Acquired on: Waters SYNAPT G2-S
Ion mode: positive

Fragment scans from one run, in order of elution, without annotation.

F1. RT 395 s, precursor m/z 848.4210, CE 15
LARGE, >20%:
51.001	58.046	60.924	66.906	73.932	76.084	76.897	81.031	84.894	91.961	306.256	372.764	824.493	828.591

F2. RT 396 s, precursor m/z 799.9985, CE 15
LARGE, >20%:
73.080	86.098	110.071	129.101	287.126	531.048	604.339	706.657	732.116	759.475	771.236	781.392	785.620	798.243

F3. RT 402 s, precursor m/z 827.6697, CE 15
LARGE, >20%:
84.080	86.096	129.103	642.351	716.721	749.387	810.609	811.710	813.852	818.297	819.810	824.730	825.452	825.554

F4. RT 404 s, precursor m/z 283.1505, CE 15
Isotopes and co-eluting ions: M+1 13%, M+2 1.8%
LARGE, >20%:
62.969	69.013	79.912	80.008	85.006	85.948	93.878	96.985	129.117	131.079	132.934	153.887	251.100	283.151

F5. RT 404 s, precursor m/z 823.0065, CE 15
LARGE, >20%:
84.081	86.097	101.071	110.072	129.103	777.012	791.105	802.222	808.345	810.805	811.085	814.263	814.989	815.938

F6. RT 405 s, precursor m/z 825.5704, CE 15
LARGE, >20%:
84.046	84.081	120.081	129.103	658.557	771.967	777.363	786.617	788.189	793.189	793.379	798.874	803.634	809.194

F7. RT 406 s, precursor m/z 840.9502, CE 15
LARGE, >20%:
84.044	84.081	120.082	129.102	715.090	757.916	762.942	767.235	770.944	803.280	813.322	819.605	832.657	834.399

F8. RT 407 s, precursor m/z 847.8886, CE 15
LARGE, >20%:
66.040	86.097	101.947	107.858	116.974	125.141	804.908	811.598	822.409	825.180	839.495	839.951	842.941	843.591

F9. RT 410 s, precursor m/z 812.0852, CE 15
LARGE, >20%:
84.081	86.097	129.102	686.075	693.296	702.830	703.166	707.584	743.395	749.373	768.143	778.348	785.909	797.678

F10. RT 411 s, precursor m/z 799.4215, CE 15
LARGE, >20%:
129.100	620.963	668.653	696.643	708.011	717.628	739.152	754.176	757.246	758.120	765.541	777.709	796.904	797.311

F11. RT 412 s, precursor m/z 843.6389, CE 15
LARGE, >20%:
55.985	70.060	70.908	731.758	761.332	798.377	805.614	814.573	819.461	826.304	833.595	837.337	840.041	841.707

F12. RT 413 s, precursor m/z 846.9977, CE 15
LARGE, >20%:
84.045	86.095	129.103	804.879	809.455	816.741	818.212	823.280	825.764	826.084	829.318	837.532	842.246	842.347

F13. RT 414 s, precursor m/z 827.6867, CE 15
LARGE, >20%:
84.081	652.642	706.566	712.532	731.856	742.377	760.998	772.328	788.291	796.908	798.927	803.897	811.307	821.407

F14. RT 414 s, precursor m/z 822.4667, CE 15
LARGE, >20%:
129.102	159.093	168.098	679.178	739.159	743.610	746.243	751.749	756.164	765.560	765.677	770.945	799.890	804.129

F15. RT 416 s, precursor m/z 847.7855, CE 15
LARGE, >20%:
51.947	330.018	743.407	756.844	785.731	791.221	799.117	817.003	821.006	832.334	837.097	837.443	842.726	842.820

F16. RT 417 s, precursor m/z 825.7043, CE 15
LARGE, >20%:
86.098	681.446	687.037	728.370	738.774	767.826	781.098	781.811	793.234	798.310	805.296	811.408	820.061	822.541

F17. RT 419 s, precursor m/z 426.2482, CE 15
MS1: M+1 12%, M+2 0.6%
LARGE, >20%:
426.248
SMALL, <20%:
103.077	137.071	153.092	164.921	169.068	279.092	293.748	296.807	309.211	322.774	334.112	367.234	405.846

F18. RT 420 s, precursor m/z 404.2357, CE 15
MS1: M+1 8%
LARGE, >20%:
404.235
SMALL, <20%:
101.062	104.107	164.919	186.851	215.132	245.158	318.105	321.762	323.232	326.308	343.311	349.131	363.999

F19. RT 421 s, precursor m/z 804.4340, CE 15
LARGE, >20%:
50.989	66.940	69.898	84.014	95.035	184.074	244.270	446.213	762.236	773.057	792.342	798.923	801.444	802.526

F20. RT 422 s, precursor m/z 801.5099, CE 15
LARGE, >20%:
84.082	110.069	129.102	195.112	273.151	562.259	623.838	637.095	723.980	729.275	737.526	751.839	765.167	796.432

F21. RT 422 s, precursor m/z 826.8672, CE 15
LARGE, >20%:
109.119	129.104	130.050	641.826	677.844	735.041	770.270	789.432	790.539	800.380	807.319	807.815	815.199	820.844

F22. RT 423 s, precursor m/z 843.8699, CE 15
LARGE, >20%:
84.081	321.185	595.293	644.679	649.995	650.073	666.192	711.682	712.350	797.592	815.219	827.860	829.969	840.914

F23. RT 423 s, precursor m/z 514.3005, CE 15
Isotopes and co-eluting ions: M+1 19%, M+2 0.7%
LARGE, >20%:
514.303
SMALL, <20%:
124.996	139.949	179.062	186.138	203.120	207.123	291.834	326.855	337.245	344.762	353.961	365.088	394.401

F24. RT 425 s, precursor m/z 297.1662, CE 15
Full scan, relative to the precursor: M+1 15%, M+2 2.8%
LARGE, >20%:
297.166
SMALL, <20%:
50.898	62.910	72.098	72.880	81.031	83.939	91.126	96.102	98.890	129.107	163.076	215.805	240.754

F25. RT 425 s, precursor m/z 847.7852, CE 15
LARGE, >20%:
702.164	777.226	784.722	798.202	803.355	814.927	823.218	826.567	828.222	832.631	841.278	842.265	844.635	845.492

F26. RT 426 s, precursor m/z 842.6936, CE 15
LARGE, >20%:
125.069	487.163	568.310	635.331	657.920	666.912	696.236	725.002	732.961	748.218	749.972	755.037	779.198	797.944

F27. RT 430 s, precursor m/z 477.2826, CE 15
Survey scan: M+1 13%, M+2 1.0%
LARGE, >20%:
477.282
SMALL, <20%:
81.032	89.059	161.208	218.094	228.826	256.272	343.064	373.696	378.685	394.015	411.767	426.749	448.274

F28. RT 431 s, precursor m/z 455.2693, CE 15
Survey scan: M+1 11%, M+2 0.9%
LARGE, >20%:
455.269
SMALL, <20%:
147.084	171.101	184.894	294.015	301.984	312.276	320.814	338.148	354.221	364.726	412.712	423.133	439.328

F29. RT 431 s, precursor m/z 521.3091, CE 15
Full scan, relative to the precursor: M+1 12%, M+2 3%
LARGE, >20%:
521.307
SMALL, <20%:
143.085	272.002	361.216	386.267	402.739	405.239	451.211	463.318	475.005	477.793	485.572	499.607	501.346

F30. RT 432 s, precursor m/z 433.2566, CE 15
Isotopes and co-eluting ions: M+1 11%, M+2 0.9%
LARGE, >20%:
433.254
SMALL, <20%:
169.068	214.885	217.833	219.867	253.200	280.132	302.040	311.032	331.652	359.190	389.430	390.204	417.227

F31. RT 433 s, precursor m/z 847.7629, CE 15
LARGE, >20%:
50.057	79.107	97.961	99.970	111.139	129.103	718.880	735.182	744.556	751.621	762.647	797.749	808.135	845.445

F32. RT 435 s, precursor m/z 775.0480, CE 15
LARGE, >20%:
84.044	187.146	454.109	462.657	465.191	483.215	539.840	570.959	606.291	626.623	655.098	718.691	759.916	766.822

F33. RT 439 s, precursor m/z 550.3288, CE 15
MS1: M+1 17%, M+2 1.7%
LARGE, >20%:
550.329
SMALL, <20%:
402.208	459.698	465.757	483.069	490.093	536.593

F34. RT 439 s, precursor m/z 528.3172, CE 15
LARGE, >20%:
528.318
SMALL, <20%:
127.071	214.979	283.879	314.832	332.748	403.138	432.811	478.264	493.724	506.981	514.152	523.306

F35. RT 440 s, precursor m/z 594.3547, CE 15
LARGE, >20%:
594.357
SMALL, <20%:
301.305	336.179	445.664	478.267	503.260	526.224	529.802	546.772	550.831	572.307	575.916	577.745	587.019

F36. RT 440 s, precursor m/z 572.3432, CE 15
LARGE, >20%:
572.343
SMALL, <20%:
76.975	84.082	140.069	191.126	289.013	295.230	299.113	321.310	482.872	509.285	545.062	545.964	559.301

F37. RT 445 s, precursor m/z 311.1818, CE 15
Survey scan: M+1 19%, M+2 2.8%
LARGE, >20%:
51.936	67.001	70.006	73.061	79.057	82.035	83.997	92.896	107.864	145.951	164.054	187.004	207.177	311.182

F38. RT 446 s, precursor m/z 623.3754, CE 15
LARGE, >20%:
623.376
SMALL, <20%:
357.902	456.436	470.769	490.308	495.808	542.992	565.352	565.838	567.319	591.828	595.593

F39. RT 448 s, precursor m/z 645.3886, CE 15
LARGE, >20%:
645.390
SMALL, <20%:
162.076	244.172	295.738	376.822	431.909	434.471	491.250	511.809	538.189	579.348	584.761	597.874	624.935

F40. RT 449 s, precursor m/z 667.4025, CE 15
LARGE, >20%:
667.406
SMALL, <20%:
152.994	155.817	488.225	497.426	511.162	518.106	518.621	519.162	549.533	601.864	606.157	629.573	648.879

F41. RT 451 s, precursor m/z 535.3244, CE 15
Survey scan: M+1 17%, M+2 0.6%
LARGE, >20%:
535.325
SMALL, <20%:
118.062	200.894	251.957	337.092	410.834	427.269	477.285	502.136	502.258	505.301	506.306	519.066	523.961

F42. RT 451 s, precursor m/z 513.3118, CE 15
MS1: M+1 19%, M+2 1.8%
LARGE, >20%:
513.312
SMALL, <20%:
209.130	274.853	305.223	326.198	351.820	390.195	409.136	426.197	426.231	434.185	482.229	490.303	505.253

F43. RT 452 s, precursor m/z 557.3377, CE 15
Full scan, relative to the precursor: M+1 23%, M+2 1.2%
LARGE, >20%:
557.338
SMALL, <20%:
186.862	245.069	285.165	338.952	360.210	405.907	427.368	443.244	444.703	457.724	501.251	535.739	553.338

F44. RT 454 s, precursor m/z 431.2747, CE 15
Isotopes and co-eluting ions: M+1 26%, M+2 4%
LARGE, >20%:
431.276
SMALL, <20%:
81.943	92.059	113.042	119.086	125.979	135.001	146.963	160.844	209.136	287.007	305.202	313.264	419.138

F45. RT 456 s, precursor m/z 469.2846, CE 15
LARGE, >20%:
431.272	469.288
SMALL, <20%:
105.069	129.067	133.086	271.150	281.980	337.135	355.164	355.260	402.002	413.999	437.341	446.910

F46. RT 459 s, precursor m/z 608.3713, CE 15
LARGE, >20%:
608.371
SMALL, <20%:
51.029	54.028	68.899	76.074	77.879	197.009	295.069	303.055	318.336	395.448	469.243	540.925	542.326

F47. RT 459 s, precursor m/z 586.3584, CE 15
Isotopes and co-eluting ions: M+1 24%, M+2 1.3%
LARGE, >20%:
586.358
SMALL, <20%:
166.858	482.752	564.681	565.010

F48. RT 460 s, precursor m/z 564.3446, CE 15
LARGE, >20%:
564.347
SMALL, <20%:
420.980	426.790	447.256	481.234	497.670	508.280	509.418	509.904	529.572	538.105	560.755	561.495	562.777

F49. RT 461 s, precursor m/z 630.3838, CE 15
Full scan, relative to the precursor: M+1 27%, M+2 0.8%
LARGE, >20%:
630.385
SMALL, <20%:
399.308	403.236	410.076	500.091	537.462	557.672	560.814	564.840	569.639	601.887	609.359	614.031	623.454

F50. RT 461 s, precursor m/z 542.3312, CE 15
LARGE, >20%:
542.332
SMALL, <20%:
71.086	152.061	194.195	329.280	361.426	394.937	473.847	476.009	498.290	520.639	520.977	521.650	525.970

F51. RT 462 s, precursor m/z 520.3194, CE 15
LARGE, >20%:
520.319
SMALL, <20%:
63.071	73.006	73.058	77.905	92.034	99.999	103.986	115.967	121.021	219.943	305.126	343.842	394.206

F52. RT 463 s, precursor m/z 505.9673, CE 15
LARGE, >20%:
505.968
SMALL, <20%:
180.084	230.113	263.818	302.862	303.047	359.201	403.314	453.942	470.290	470.523	471.194	495.274	496.004

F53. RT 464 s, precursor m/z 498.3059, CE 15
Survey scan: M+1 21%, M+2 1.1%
LARGE, >20%:
498.306
SMALL, <20%:
84.999	87.044	101.053	145.103	149.025	296.854	297.069	340.983	443.246	460.392	471.121	473.667	479.281

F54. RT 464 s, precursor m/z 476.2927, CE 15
LARGE, >20%:
476.294
SMALL, <20%:
155.974	158.972	158.976	173.013	225.155	249.044	283.094	346.053	371.716	378.715	420.986	451.867	472.959

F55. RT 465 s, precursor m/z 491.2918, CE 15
LARGE, >20%:
491.293
SMALL, <20%:
199.058	233.245	258.073	301.043	312.108	316.916	317.081	356.901	378.127	432.279	462.277	469.126	480.124

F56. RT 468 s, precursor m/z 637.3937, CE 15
LARGE, >20%:
637.393
SMALL, <20%:
509.475	564.262	613.677	622.520	632.425

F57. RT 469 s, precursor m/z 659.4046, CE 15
LARGE, >20%:
659.404
SMALL, <20%:
133.147	191.109	343.204	403.030	433.234	441.167	455.190	572.251	583.380	587.184	617.178	618.375	640.818

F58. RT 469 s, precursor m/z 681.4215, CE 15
LARGE, >20%:
681.416
SMALL, <20%:
209.139	290.157	338.185	399.181	441.212	513.290	562.795	603.838	615.877	621.900	623.323	659.401	664.051

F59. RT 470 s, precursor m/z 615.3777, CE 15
LARGE, >20%:
615.378
SMALL, <20%:
352.959	497.141	498.147	499.155	500.346	526.682	535.326	535.824	557.161	558.161	558.172	577.139	605.850

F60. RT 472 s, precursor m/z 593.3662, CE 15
LARGE, >20%:
593.368
SMALL, <20%:
127.049	175.058	287.144	346.965	407.278	470.272	493.962	544.203	545.913	571.836	580.583	581.710	586.098
